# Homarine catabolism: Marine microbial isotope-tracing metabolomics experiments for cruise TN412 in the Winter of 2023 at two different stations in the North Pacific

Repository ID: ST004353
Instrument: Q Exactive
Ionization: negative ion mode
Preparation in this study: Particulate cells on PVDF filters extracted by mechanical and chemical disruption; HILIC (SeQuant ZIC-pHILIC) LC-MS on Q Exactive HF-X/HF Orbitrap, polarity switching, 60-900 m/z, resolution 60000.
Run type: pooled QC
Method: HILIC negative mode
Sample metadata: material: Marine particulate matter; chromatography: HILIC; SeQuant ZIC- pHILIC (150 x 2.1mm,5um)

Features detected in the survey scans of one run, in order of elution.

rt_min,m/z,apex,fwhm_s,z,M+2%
0.17,749.762,1.2e5,14,-,-
0.17,454.352,1.1e5,14,-,-
0.17,114.934,1.0e5,16,-,-
0.19,696.776,3.8e5,4,-,-
0.19,789.404,1.8e5,9,-,-
0.19,707.771,1.6e5,10,-,-
0.21,377.983,9.4e4,8,-,-
0.25,150.030,1.2e5,25,-,-
0.25,76.003,9.8e4,12,-,-
0.25,152.046,8.0e4,5,-,-
0.25,167.057,7.2e4,9,-,-
0.25,164.046,6.7e4,8,-,-
0.27,235.121,6.2e4,11,-,-
0.29,61.017,3.6e5,12,-,-
0.29,312.011,1.1e5,17,-,-
0.29,185.976,9.9e4,30,-,-
0.29,123.744,4.9e4,10,-,-
0.32,155.036,4.7e4,8,-,-
0.35,264.899,4.9e4,6,-,-
0.36,185.083,1.6e5,5,-,-
0.36,147.030,8.3e4,10,-,-
0.36,666.781,7.7e4,9,-,-
0.36,228.089,7.6e4,13,-,-
0.36,110.071,6.7e4,8,-,-
0.36,191.057,5.3e4,5,-,-
0.38,293.177,7.0e4,12,-,-
0.38,82.974,5.5e4,13,-,-
0.41,87.019,4.4e4,5,-,-
0.42,112.985,6.3e4,8,-,-
0.44,89.023,4.9e4,6,-,-
0.47,283.265,3.8e5,399,-,-
0.47,124.001,1.1e5,50,-,-
0.47,167.057,6.4e4,5,-,-
0.47,239.105,5.8e4,11,-,-
0.47,272.019,5.8e4,6,-,-
0.47,73.016,5.0e4,6,-,-
0.49,61.002,2.2e5,7,-,-
0.49,336.328,7.7e4,25,-,-
0.49,547.829,6.6e4,15,-,-
0.49,643.797,5.9e4,9,-,-
0.49,227.022,5.0e4,4,-,-
0.50,134.059,6.2e4,6,-,-
0.50,119.048,4.8e4,7,-,-
0.52,184.007,9.5e4,14,-,-
0.52,154.087,5.8e4,17,-,-
0.55,167.960,6.6e4,15,-,-
0.55,147.055,5.0e4,6,-,-
0.56,230.105,7.1e4,7,-,-
0.56,211.912,5.6e4,16,-,-
0.56,146.965,4.8e4,16,-,-
0.58,61.017,3.4e5,13,-,-
0.58,767.414,9.1e4,21,-,-
0.58,174.067,9.0e4,43,-,-
0.58,129.091,5.7e4,36,-,-
0.59,739.260,5.2e4,11,-,-
0.61,164.046,9.0e4,25,-,-
0.61,255.100,5.8e4,7,-,-
0.61,215.010,4.9e4,7,-,-
0.61,103.027,4.7e4,7,-,-
0.64,140.046,1.2e5,13,-,-
0.64,123.019,9.4e4,17,-,-
0.64,147.030,9.3e4,17,-,-
0.64,94.004,8.5e4,22,-,-
0.64,200.057,7.5e4,16,-,-
0.64,199.073,7.3e4,24,-,-
0.64,137.054,5.6e4,17,-,-
0.67,89.023,4.8e4,7,-,-
0.69,125.071,7.7e4,17,-,-
0.69,228.070,4.2e4,6,-,-
0.70,61.001,3.4e5,3,-,-
0.70,97.040,3.0e5,21,-,-
0.70,76.987,2.8e5,8,-,-
0.70,160.062,1.7e5,7,-,-
0.70,98.035,1.4e5,6,-,-
0.70,93.045,1.1e5,27,-,-
0.70,211.073,8.2e4,18,-,-
0.70,119.035,8.2e4,18,-,-
0.70,115.050,7.5e4,16,-,-
0.70,139.062,7.1e4,8,-,-
0.70,191.057,5.6e4,25,-,-
0.70,633.295,5.2e4,7,-,-
0.72,71.013,7.1e4,37,-,-
0.73,112.051,4.4e4,6,-,-
0.75,112.984,7.3e4,31,-,-
0.75,171.960,4.2e4,10,-,-
0.76,198.078,2.1e5,19,-,-
0.76,143.035,8.9e4,29,-,-
0.76,169.051,8.8e4,47,-,-
0.76,229.084,7.6e4,9,-,-
0.76,212.131,4.5e4,21,-,-
0.76,110.071,4.3e4,25,-,-
0.78,175.062,2.7e5,30,-,-
0.78,119.060,1.9e5,26,-,-
0.78,146.035,1.6e5,10,-,-
0.78,183.067,1.2e5,35,-,-
0.78,188.094,1.1e5,10,-,-
0.78,184.062,1.1e5,9,-,-
0.78,158.072,9.8e4,26,-,-
0.78,155.035,7.0e4,9,-,-
0.78,176.057,6.8e4,15,-,-
0.78,160.070,4.5e4,7,-,-
0.78,135.970,4.4e4,10,-,-
0.79,200.094,1.6e5,11,-,-
0.79,158.046,1.2e5,32,-,-
0.79,201.078,1.1e5,6,-,-
0.79,120.019,8.7e4,6,-,-
0.79,228.089,8.4e4,41,-,-
0.79,176.082,7.8e4,37,-,-
0.79,230.105,7.1e4,26,-,-
0.79,243.100,5.8e4,7,-,-
0.79,107.060,5.4e4,9,-,-
0.79,80.024,5.1e4,6,-,-
0.79,189.089,4.8e4,23,-,-
0.79,162.030,4.5e4,7,-,-
0.79,149.071,4.3e4,6,-,-
0.81,127.050,1.0e5,40,-,-
0.81,172.070,5.4e4,5,-,-
0.81,115.014,4.2e4,8,-,-
0.82,666.281,4.7e4,6,-,-
0.85,61.017,1.6e5,8,-,-
0.85,73.016,5.7e4,25,-,-
0.88,73.028,1.9e5,15,-,-
0.90,199.170,5.4e4,12,-,-
0.90,295.406,5.4e4,11,-,-
0.90,89.023,4.9e4,11,-,-
0.90,172.070,4.3e4,5,-,-
0.91,61.036,9.2e4,43,-,-
0.91,128.034,4.6e4,10,-,-
0.93,61.017,3.3e5,7,-,-
0.93,241.084,4.7e4,6,-,-
0.93,218.105,4.2e4,5,-,-
0.94,61.004,8.3e4,17,-,-
0.94,237.089,8.1e4,29,-,-
0.96,124.971,4.4e4,6,-,-
0.97,131.060,4.8e4,20,-,-
0.99,61.010,4.3e4,5,-,-
1.00,771.744,8.8e4,26,-,-
1.02,111.019,1.7e5,11,-,-
1.02,76.003,6.9e4,11,-,-
1.02,80.916,6.4e4,26,-,-
1.02,417.976,5.1e4,26,-,-
1.02,176.046,4.9e4,10,-,-
1.02,158.055,4.5e4,9,-,-
1.02,141.066,4.2e4,19,-,-
1.03,172.062,2.3e5,23,-,-
1.03,202.073,1.3e5,11,-,-
1.03,121.059,6.5e4,20,-,-
1.03,215.009,5.3e4,52,-,-
1.03,154.061,5.0e4,13,-,-
1.03,199.062,4.9e4,14,-,-
1.05,108.056,2.7e5,12,-,-
1.05,84.044,1.4e5,17,-,-
1.05,152.046,1.2e5,15,-,-
1.05,139.050,7.9e4,11,-,-
1.05,139.062,5.8e4,15,-,-
1.05,134.054,5.4e4,10,-,-
1.07,134.071,2.3e5,29,-,-
1.07,135.067,2.2e5,19,-,-
1.07,161.083,1.8e5,14,-,-
1.07,213.089,1.4e5,37,-,-
1.07,107.037,1.1e5,8,-,-
1.07,95.060,1.0e5,14,-,-
1.07,377.983,6.4e4,37,-,-
1.07,164.057,4.9e4,10,-,-
1.07,99.055,4.6e4,12,-,-
1.07,96.019,4.5e4,9,-,-
1.07,214.109,4.3e4,5,-,-
1.07,197.083,4.3e4,8,-,-
1.08,210.059,1.3e5,13,-,-
1.08,151.062,1.2e5,50,-,-
1.08,122.054,6.2e4,21,-,-
1.08,66.017,5.1e4,11,-,-
1.08,93.020,4.4e4,8,-,-
1.10,157.051,4.4e5,18,-,-
1.10,96.056,3.5e5,37,-,-
1.10,186.078,3.5e5,37,-,-
1.10,173.083,2.5e5,26,-,-
1.10,135.055,1.6e5,9,-,-
1.10,216.089,1.3e5,10,-,-
1.10,191.093,1.1e5,11,-,-
1.10,164.082,1.0e5,35,-,-
1.10,117.045,9.1e4,19,-,-
1.10,196.062,8.9e4,15,-,-
1.10,243.100,8.3e4,17,-,-
1.10,187.073,7.8e4,17,-,-
1.10,178.062,7.4e4,16,-,-
1.10,155.035,7.2e4,7,-,-
1.10,199.073,6.9e4,24,-,-
1.10,138.030,6.9e4,11,-,-
1.10,239.106,6.8e4,23,-,-
1.10,149.054,6.5e4,11,-,-
1.10,123.019,6.4e4,16,-,-
1.10,96.044,6.3e4,13,-,-
1.10,227.105,5.8e4,31,-,-
1.10,110.024,5.8e4,9,-,-
1.10,223.074,4.7e4,9,-,-
1.10,160.070,4.6e4,7,-,-
1.11,137.071,7.0e4,24,-,-
1.11,185.976,5.3e4,26,-,-
1.13,257.116,5.8e4,7,-,-
